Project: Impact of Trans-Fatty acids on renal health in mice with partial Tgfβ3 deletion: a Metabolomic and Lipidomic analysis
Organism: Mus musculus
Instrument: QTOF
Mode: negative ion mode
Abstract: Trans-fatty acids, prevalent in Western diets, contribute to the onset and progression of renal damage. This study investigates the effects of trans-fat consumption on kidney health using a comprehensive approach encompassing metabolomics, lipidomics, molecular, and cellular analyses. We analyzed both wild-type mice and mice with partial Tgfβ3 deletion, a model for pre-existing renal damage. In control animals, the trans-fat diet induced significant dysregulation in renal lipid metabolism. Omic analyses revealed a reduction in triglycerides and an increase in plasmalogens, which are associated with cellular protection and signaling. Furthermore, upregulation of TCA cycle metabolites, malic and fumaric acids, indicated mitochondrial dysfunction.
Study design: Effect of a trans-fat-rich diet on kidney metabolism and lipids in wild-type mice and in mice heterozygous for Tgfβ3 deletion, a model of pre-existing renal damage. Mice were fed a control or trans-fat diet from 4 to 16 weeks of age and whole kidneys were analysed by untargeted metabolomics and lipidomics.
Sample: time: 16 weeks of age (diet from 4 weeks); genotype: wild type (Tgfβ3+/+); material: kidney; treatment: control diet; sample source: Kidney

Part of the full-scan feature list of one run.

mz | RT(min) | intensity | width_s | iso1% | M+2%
962.141 | 16.02 | 1.9e3 | 121 | 80 | -
295.990 | 16.02 | 1.1e3 | 12 | - | -
871.573 | 16.03 | 2.5e3 | 17 | - | -
797.532 | 16.03 | 2.1e3 | 22 | - | -
755.077 | 16.03 | 1.9e3 | 118 | - | -
907.583 | 16.05 | 1.1e3 | 64 | - | -
180.919 | 16.05 | 1.0e3 | 18 | - | -
718.538 | 16.07 | 2.3e3 | 18 | - | -
1154.777 | 16.07 | 1.0e3 | 6 | - | -
940.542 | 16.07 | 1.0e3 | 38 | - | -
801.474 | 16.08 | 1.8e3 | 12 | 53 | -
902.113 | 16.10 | 3.5e3 | 109 | - | -
820.397 | 16.10 | 2.2e3 | 9 | 48 | 48
948.160 | 16.10 | 1.3e3 | 123 | - | -
161.894 | 16.10 | 1.1e3 | 17 | - | -
870.566 | 16.10 | 1.0e3 | 9 | - | -
775.475 | 16.10 | 9.9e2 | 11 | - | -
818.588 | 16.12 | 2.8e3 | 34 | 47 | 32
830.427 | 16.12 | 1.7e3 | 13 | 61 | -
221.025 | 16.12 | 1.6e3 | 266 | - | -
810.370 | 16.12 | 1.5e3 | 7 | - | -
703.544 | 16.12 | 1.5e3 | 19 | - | -
869.566 | 16.12 | 1.1e3 | 11 | - | -
1042.670 | 16.13 | 2.0e3 | 15 | 66 | -
829.095 | 16.13 | 1.9e3 | 208 | - | -
165.939 | 16.13 | 1.9e3 | 105 | - | -
930.644 | 16.13 | 1.1e3 | 11 | - | -
719.541 | 16.13 | 1.0e3 | 15 | - | -
853.642 | 16.17 | 3.1e3 | 30 | - | -
1006.703 | 16.17 | 1.0e3 | 10 | - | -
914.579 | 16.18 | 1.5e3 | 21 | 68 | -
725.478 | 16.20 | 1.1e3 | 13 | - | -
762.369 | 16.23 | 3.4e3 | 20 | 45 | 71
1028.058 | 16.23 | 2.5e3 | 12 | 99 | -
891.599 | 16.23 | 1.1e3 | 18 | - | -
727.475 | 16.25 | 3.3e3 | 14 | 43 | -
828.094 | 16.25 | 2.5e3 | 211 | - | -
777.474 | 16.25 | 2.1e3 | 15 | 56 | -
797.401 | 16.25 | 1.3e3 | 16 | - | -
913.578 | 16.27 | 2.4e3 | 20 | - | -
806.427 | 16.27 | 2.1e3 | 13 | 43 | -
739.496 | 16.27 | 1.6e3 | 18 | - | -
762.538 | 16.27 | 1.5e3 | 36 | - | -
751.474 | 16.27 | 1.3e3 | 11 | - | -
786.370 | 16.27 | 1.3e3 | 20 | - | -
239.904 | 16.28 | 1.1e3 | 112 | - | -
871.611 | 16.30 | 2.9e3 | 19 | 49 | -
796.398 | 16.30 | 2.5e3 | 15 | - | -
224.965 | 16.30 | 2.3e3 | 211 | - | -
890.594 | 16.30 | 2.1e3 | 24 | - | -
768.448 | 16.30 | 1.7e3 | 16 | 64 | -
758.419 | 16.30 | 1.5e3 | 18 | - | -
86.954 | 16.30 | 1.2e3 | 16 | - | -
788.368 | 16.30 | 1.1e3 | 10 | - | -
798.399 | 16.32 | 1.2e3 | 13 | - | -
139.891 | 16.32 | 1.1e3 | 26 | - | -
105.014 | 16.33 | 2.2e3 | 118 | - | -
826.640 | 16.33 | 2.1e3 | 14 | - | -
1152.761 | 16.33 | 1.7e3 | 12 | 82 | -
163.924 | 16.35 | 2.5e3 | 182 | - | -
948.588 | 16.35 | 1.7e3 | 49 | - | -
158.893 | 16.35 | 1.2e3 | 49 | - | -
117.931 | 16.35 | 1.0e3 | 21 | - | -
842.668 | 16.37 | 1.4e3 | 10 | - | -
775.399 | 16.37 | 1.1e3 | 17 | - | -
431.978 | 16.37 | 1.0e3 | 35 | - | -
1014.570 | 16.38 | 1.2e3 | 13 | - | -
1056.447 | 16.38 | 1.1e3 | 10 | - | -
888.676 | 16.38 | 1.0e3 | 8 | - | -
1032.717 | 16.38 | 9.9e2 | 8 | - | -
860.541 | 16.40 | 2.7e3 | 17 | - | -
756.554 | 16.40 | 1.2e3 | 15 | - | -
936.528 | 16.40 | 1.1e3 | 29 | - | -
999.505 | 16.40 | 1.1e3 | 15 | - | -
987.459 | 16.40 | 1.0e3 | 12 | - | -
919.467 | 16.42 | 3.0e3 | 16 | - | -
859.591 | 16.42 | 1.9e3 | 42 | - | -
988.462 | 16.42 | 1.8e3 | 16 | 56 | 49
905.498 | 16.42 | 1.2e3 | 19 | - | -
236.950 | 16.42 | 1.0e3 | 34 | - | -
920.473 | 16.43 | 3.7e3 | 16 | 49 | 35
910.518 | 16.43 | 3.4e3 | 18 | 60 | 31
978.512 | 16.43 | 1.7e3 | 21 | 78 | -
861.560 | 16.43 | 1.3e3 | 9 | - | -
977.522 | 16.43 | 1.2e3 | 29 | - | -
162.839 | 16.43 | 1.0e3 | 51 | - | -
875.582 | 16.45 | 1.2e3 | 21 | - | -
381.233 | 16.45 | 1.1e3 | 28 | - | -
926.572 | 16.45 | 1.1e3 | 50 | - | -
1175.776 | 16.47 | 3.7e3 | 12 | 85 | 30
126.936 | 16.47 | 1.3e3 | 57 | - | -
754.076 | 16.48 | 2.7e3 | 410 | - | -
924.587 | 16.48 | 1.9e3 | 80 | - | -
980.129 | 16.48 | 1.5e3 | 101 | - | -
129.867 | 16.48 | 1.1e3 | 24 | - | -
730.572 | 16.48 | 1.0e3 | 37 | - | -
225.006 | 16.48 | 1.0e3 | 14 | - | -
662.573 | 16.52 | 1.7e3 | 14 | 50 | -
68.996 | 16.53 | 1.1e3 | 27 | - | -
202.929 | 16.53 | 1.1e3 | 66 | - | -
846.666 | 16.55 | 3.5e3 | 15 | 55 | -
887.549 | 16.55 | 1.9e3 | 25 | - | -
207.975 | 16.55 | 1.0e3 | 15 | - | -
954.509 | 16.57 | 1.7e3 | 19 | 71 | 54
848.541 | 16.57 | 1.2e3 | 18 | - | -
270.971 | 16.58 | 2.1e3 | 199 | - | -
852.655 | 16.58 | 1.7e3 | 14 | - | -
937.476 | 16.58 | 1.1e3 | 17 | - | -
795.546 | 16.58 | 1.1e3 | 13 | - | -
98.938 | 16.58 | 9.8e2 | 54 | - | -
964.461 | 16.60 | 2.3e3 | 16 | 44 | 39
880.512 | 16.60 | 1.4e3 | 24 | - | -
963.457 | 16.60 | 1.4e3 | 17 | - | -
1032.449 | 16.60 | 1.0e3 | 17 | 90 | -
895.468 | 16.62 | 3.5e3 | 17 | - | -
881.499 | 16.62 | 1.2e3 | 17 | - | -
948.494 | 16.62 | 1.0e3 | 14 | 62 | -
824.545 | 16.63 | 2.0e3 | 56 | - | -
906.614 | 16.63 | 1.5e3 | 15 | - | -
814.548 | 16.63 | 1.2e3 | 17 | - | -
991.711 | 16.63 | 1.0e3 | 12 | - | -
888.542 | 16.63 | 1.0e3 | 17 | - | -
180.899 | 16.65 | 1.2e3 | 40 | - | -
747.563 | 16.65 | 1.1e3 | 63 | - | -
738.370 | 16.67 | 2.1e3 | 15 | - | -
740.368 | 16.68 | 1.4e3 | 15 | - | -
990.710 | 16.70 | 1.5e3 | 17 | - | -
695.546 | 16.70 | 1.1e3 | 21 | - | -
728.555 | 16.72 | 2.7e3 | 26 | - | -
966.101 | 16.72 | 2.6e3 | 43 | - | -
199.900 | 16.72 | 2.4e3 | 386 | - | -
748.397 | 16.73 | 2.7e3 | 17 | 46 | 55
758.426 | 16.73 | 1.7e3 | 17 | 51 | -
798.646 | 16.73 | 1.7e3 | 13 | - | -
703.474 | 16.73 | 1.2e3 | 15 | - | -
739.373 | 16.73 | 1.2e3 | 11 | - | -
729.473 | 16.75 | 2.6e3 | 18 | 40 | -
765.513 | 16.77 | 1.8e3 | 15 | - | -
729.560 | 16.77 | 1.1e3 | 17 | - | -
933.466 | 16.77 | 1.0e3 | 26 | - | -
781.496 | 16.77 | 1.0e3 | 11 | - | -
844.648 | 16.78 | 3.4e3 | 13 | 69 | -
872.681 | 16.78 | 1.2e3 | 23 | 74 | -
688.588 | 16.80 | 2.2e3 | 18 | 58 | -
753.490 | 16.82 | 3.3e3 | 17 | 47 | -
794.463 | 16.82 | 2.1e3 | 15 | 57 | -
986.714 | 16.82 | 1.6e3 | 12 | - | -
754.562 | 16.82 | 1.1e3 | 29 | - | -
1168.792 | 16.82 | 1.1e3 | 7 | - | -
844.606 | 16.83 | 1.8e3 | 21 | - | -
786.429 | 16.83 | 1.1e3 | 11 | - | -
792.383 | 16.83 | 1.0e3 | 19 | - | -
263.866 | 16.83 | 1.0e3 | 9 | - | -
809.445 | 16.87 | 2.9e3 | 19 | 34 | -
876.678 | 16.87 | 2.4e3 | 12 | 63 | -
822.414 | 16.87 | 1.6e3 | 22 | 59 | -
803.489 | 16.87 | 1.3e3 | 20 | - | -
869.609 | 16.87 | 1.2e3 | 26 | - | -
785.436 | 16.87 | 1.0e3 | 17 | - | -
243.890 | 16.88 | 1.6e3 | 117 | - | -
878.513 | 16.88 | 1.3e3 | 40 | - | -
832.441 | 16.88 | 1.2e3 | 25 | - | -
1024.661 | 16.88 | 1.2e3 | 18 | 67 | -
930.585 | 16.90 | 1.2e3 | 29 | - | -
812.386 | 16.90 | 1.2e3 | 20 | - | -
868.607 | 16.92 | 1.9e3 | 28 | - | -
825.549 | 16.92 | 1.2e3 | 49 | - | -
198.892 | 16.92 | 1.1e3 | 24 | - | -
123.005 | 16.93 | 9.8e2 | 7 | - | -
737.491 | 16.95 | 1.8e3 | 11 | - | -
800.558 | 16.95 | 1.7e3 | 30 | - | -
932.598 | 16.95 | 1.3e3 | 49 | 70 | -
126.936 | 16.95 | 1.2e3 | 26 | - | -
1037.157 | 16.98 | 2.0e3 | 182 | - | -
968.101 | 16.98 | 1.8e3 | 114 | - | -
978.537 | 16.98 | 1.0e3 | 35 | - | -
974.567 | 17.00 | 1.6e3 | 30 | 91 | 58
769.622 | 17.00 | 1.0e3 | 24 | - | -
1038.153 | 17.03 | 1.9e3 | 198 | 63 | -
770.569 | 17.05 | 3.3e3 | 29 | - | -
969.101 | 17.05 | 1.3e3 | 116 | - | -
866.620 | 17.07 | 2.5e3 | 53 | - | -
835.618 | 17.07 | 1.8e3 | 39 | - | -
1024.172 | 17.07 | 1.2e3 | 186 | - | -
949.161 | 17.07 | 1.1e3 | 119 | 65 | -
801.561 | 17.07 | 1.1e3 | 34 | - | -
893.086 | 17.07 | 9.9e2 | 77 | - | -
899.636 | 17.07 | 9.8e2 | 18 | - | -
426.891 | 17.07 | 9.8e2 | 13 | - | -
966.099 | 17.08 | 2.7e3 | 51 | - | -
965.617 | 17.08 | 1.4e3 | 35 | - | -
255.010 | 17.10 | 1.6e3 | 66 | - | -
756.075 | 17.10 | 1.5e3 | 384 | - | -
256.935 | 17.10 | 1.3e3 | 42 | - | -
225.916 | 17.10 | 1.3e3 | 75 | - | -
330.954 | 17.10 | 9.8e2 | 7 | - | -
968.578 | 17.12 | 1.5e3 | 46 | - | -
1009.552 | 17.12 | 9.9e2 | 31 | - | -
1036.156 | 17.13 | 2.5e3 | 210 | - | -
702.544 | 17.13 | 2.4e3 | 18 | 43 | -
